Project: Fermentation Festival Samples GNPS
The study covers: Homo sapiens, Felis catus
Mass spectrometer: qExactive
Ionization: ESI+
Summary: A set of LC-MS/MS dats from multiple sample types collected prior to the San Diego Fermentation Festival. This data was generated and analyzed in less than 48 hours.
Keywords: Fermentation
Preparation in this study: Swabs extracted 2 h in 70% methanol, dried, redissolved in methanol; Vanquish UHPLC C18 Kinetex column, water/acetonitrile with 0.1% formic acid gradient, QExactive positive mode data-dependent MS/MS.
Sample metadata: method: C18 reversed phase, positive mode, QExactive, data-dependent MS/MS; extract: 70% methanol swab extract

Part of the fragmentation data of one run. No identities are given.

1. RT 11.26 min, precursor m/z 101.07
101.0713	100
101.0349	63
101.1077	29
101.0793	14

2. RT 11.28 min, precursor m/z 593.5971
310.3099	100
309.3258	23
327.3364	13

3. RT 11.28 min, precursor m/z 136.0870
136.0868	100
109.0763	28
119.0603	7
107.0608	3
121.1011	2
108.0560	1
121.0641	1
121.0887	1
106.8779	1

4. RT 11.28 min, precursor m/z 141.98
118.9675	100
100.0509	81
113.9639	18
100.0872	12
100.9572	11
125.1073	7
131.9739	5
101.0714	4

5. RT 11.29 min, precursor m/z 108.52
105.0720	100
101.9813	89

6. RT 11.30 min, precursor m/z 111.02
106.0150	100

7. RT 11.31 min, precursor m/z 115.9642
115.9641	100
104.9807	13

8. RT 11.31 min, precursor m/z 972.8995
229.0008	100
937.8599	79
213.0059	32
214.9851	28
247.0118	21
232.9968	16
197.0114	16
435.2773	14
198.9906	14
451.2696	6
230.9787	5
449.2925	5
248.9908	5
962.4037	4
210.9900	4
110.1157	3
261.0464	3

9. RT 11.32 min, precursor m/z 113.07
113.0712	100
108.0114	5

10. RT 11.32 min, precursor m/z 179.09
137.0820	100
179.0925	21
138.1021	4
120.0556	4
162.1023	3
110.0709	3
155.9746	3
136.0870	2
161.0821	2

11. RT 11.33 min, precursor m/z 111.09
111.0918	100
106.0148	2
102.9566	1

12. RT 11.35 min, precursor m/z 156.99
115.9643	100
133.9746	19

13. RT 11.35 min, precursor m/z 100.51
100.0760	100
100.0510	13
100.1124	8
100.0397	4

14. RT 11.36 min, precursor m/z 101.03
101.0714	100
101.0349	98
101.1077	23
101.0793	14

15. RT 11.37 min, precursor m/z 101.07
101.0713	100
101.0349	81
101.1077	30
101.0792	14

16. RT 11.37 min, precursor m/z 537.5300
282.2787	100
281.2945	23
299.3053	13

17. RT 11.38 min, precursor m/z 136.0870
136.0867	100
109.0762	29
119.0603	8
109.0107	2
107.0607	1
121.1012	1
121.0640	1

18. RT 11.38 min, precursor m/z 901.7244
901.7280	100
621.4851	58
599.5024	58
109.1013	10
677.8654	6
184.7890	5

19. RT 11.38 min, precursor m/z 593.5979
310.3099	100
309.3258	24
327.3367	14

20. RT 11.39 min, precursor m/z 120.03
105.0701	100
116.9721	22

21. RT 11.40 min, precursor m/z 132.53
117.9596	100
118.9676	25
115.9642	12
116.9727	11
113.9639	10
101.0116	9
125.9720	7
112.0359	6
100.0146	5
100.9571	3
104.9520	3
101.0191	2

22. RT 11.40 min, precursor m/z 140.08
116.9721	100
140.0817	24
122.0714	16
123.0916	4
123.0554	2

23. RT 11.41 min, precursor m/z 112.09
112.0872	100
100.5103	2
100.9572	1
104.9520	1

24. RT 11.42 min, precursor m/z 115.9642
116.1436	100
115.9642	63
116.1071	44

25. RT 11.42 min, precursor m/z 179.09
137.0821	100
179.0926	20
155.9746	4
120.0559	4
138.1024	4
162.1023	4
161.0819	3
110.0716	3
138.0661	2

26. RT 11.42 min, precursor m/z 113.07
113.0713	100
108.0119	6
102.9547	5

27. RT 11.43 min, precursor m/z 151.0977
151.0976	100
111.0793	72
110.0715	46
124.0869	11
134.0712	9
109.0762	8
107.0858	6
105.0702	2
109.0647	2
123.0799	2
109.1012	2

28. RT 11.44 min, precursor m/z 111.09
111.0919	100
106.0151	2
102.9563	1

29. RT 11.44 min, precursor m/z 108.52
108.0811	100
108.0561	48

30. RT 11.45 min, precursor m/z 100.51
100.0760	100
100.0509	14
100.1123	9
100.0399	6
100.9573	2

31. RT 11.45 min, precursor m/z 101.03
101.0713	100
101.0349	92
101.1076	20
101.0792	14
100.9569	1
100.9146	1

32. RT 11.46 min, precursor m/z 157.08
115.9642	100
133.9746	21
157.0838	17
116.9720	4

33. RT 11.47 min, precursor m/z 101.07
101.0713	100
101.0349	62
101.1076	25

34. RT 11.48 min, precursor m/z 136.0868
136.0867	100
109.0763	30
119.0605	8
109.0111	4
121.0641	2
108.0562	1
107.0605	1
121.1015	1

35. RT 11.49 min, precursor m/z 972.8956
229.0010	100
937.8611	95
213.0060	33
214.9856	29
247.0111	24
197.0113	23
435.2787	19
232.9960	17
198.9911	8
210.9911	5
230.9800	5
412.1095	4
376.0481	4
568.0307	4
126.8894	3

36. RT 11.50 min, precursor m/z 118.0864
118.0864	100
100.1124	68
101.0601	4

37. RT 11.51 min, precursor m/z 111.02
106.0150	100
102.9569	83

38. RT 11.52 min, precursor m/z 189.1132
189.1133	100
148.0867	60
107.0606	46
172.0872	2
121.9727	2
118.9497	1

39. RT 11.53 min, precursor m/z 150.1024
150.1022	100
109.0762	17
110.0840	15
133.0760	11
123.0918	4
110.0598	2
122.9646	1
122.0963	1

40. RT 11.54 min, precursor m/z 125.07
125.0711	100
107.0606	2
116.9720	1
108.0636	1

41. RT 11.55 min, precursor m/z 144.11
116.9721	100
117.9799	25
114.9565	17
115.9643	9
120.9650	9
132.9668	6
102.9565	5

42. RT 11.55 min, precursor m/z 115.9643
115.9643	100
105.0774	2

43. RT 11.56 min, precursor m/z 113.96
113.9638	100
100.0061	51
102.5090	4

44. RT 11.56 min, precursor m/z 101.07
101.0713	100
100.9572	3

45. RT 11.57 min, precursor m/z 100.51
100.0760	100
100.9567	37
100.1123	21
100.9513	5

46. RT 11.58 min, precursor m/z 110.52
106.0154	100
102.9567	81
104.1157	64

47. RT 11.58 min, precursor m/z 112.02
100.9569	100
107.0130	46
104.9521	16

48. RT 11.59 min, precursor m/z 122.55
100.0248	100
118.0352	24
113.9635	4

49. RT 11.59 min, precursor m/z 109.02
105.9554	100

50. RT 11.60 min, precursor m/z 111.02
106.0149	100

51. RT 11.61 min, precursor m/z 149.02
149.0233	100
105.0337	23
121.0286	16
130.9665	12
107.9509	8
125.9611	4
141.9699	3
121.9662	3
131.0491	3
132.9647	2
113.9637	2
121.1017	1
107.9064	1
123.9595	1
103.0546	1
107.0858	1

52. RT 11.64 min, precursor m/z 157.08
115.9644	100
157.0835	35
126.9554	20
133.9759	16
133.9501	10
144.9659	7
113.9640	6
105.9552	4
139.1117	4
151.9604	3
142.9779	2
116.9721	2
139.0757	2
123.9662	2

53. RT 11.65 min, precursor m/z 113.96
113.9639	100
100.0063	3

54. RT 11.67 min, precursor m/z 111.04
111.0807	100
111.0920	44
111.0440	22
111.0672	22

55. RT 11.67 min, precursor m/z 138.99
115.9703	100
116.9722	34
113.9639	28
121.0285	13
131.9738	6
121.0390	6
121.1013	5
124.9771	4

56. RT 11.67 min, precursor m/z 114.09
114.0915	100
108.9584	7

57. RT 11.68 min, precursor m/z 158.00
125.0026	100
106.9922	79
111.9685	10
158.0031	4
139.9824	3
102.0916	3

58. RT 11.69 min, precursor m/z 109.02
109.1014	100
109.0651	47
109.0762	47

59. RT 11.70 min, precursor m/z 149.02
149.0232	100
130.9664	42
107.9507	24
105.0338	24
125.9611	18
121.0286	16
115.9703	6
131.0493	4
138.9863	3
121.9664	3
121.0395	3
121.1014	2
113.9638	1

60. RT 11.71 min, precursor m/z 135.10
107.0858	100
107.0495	34
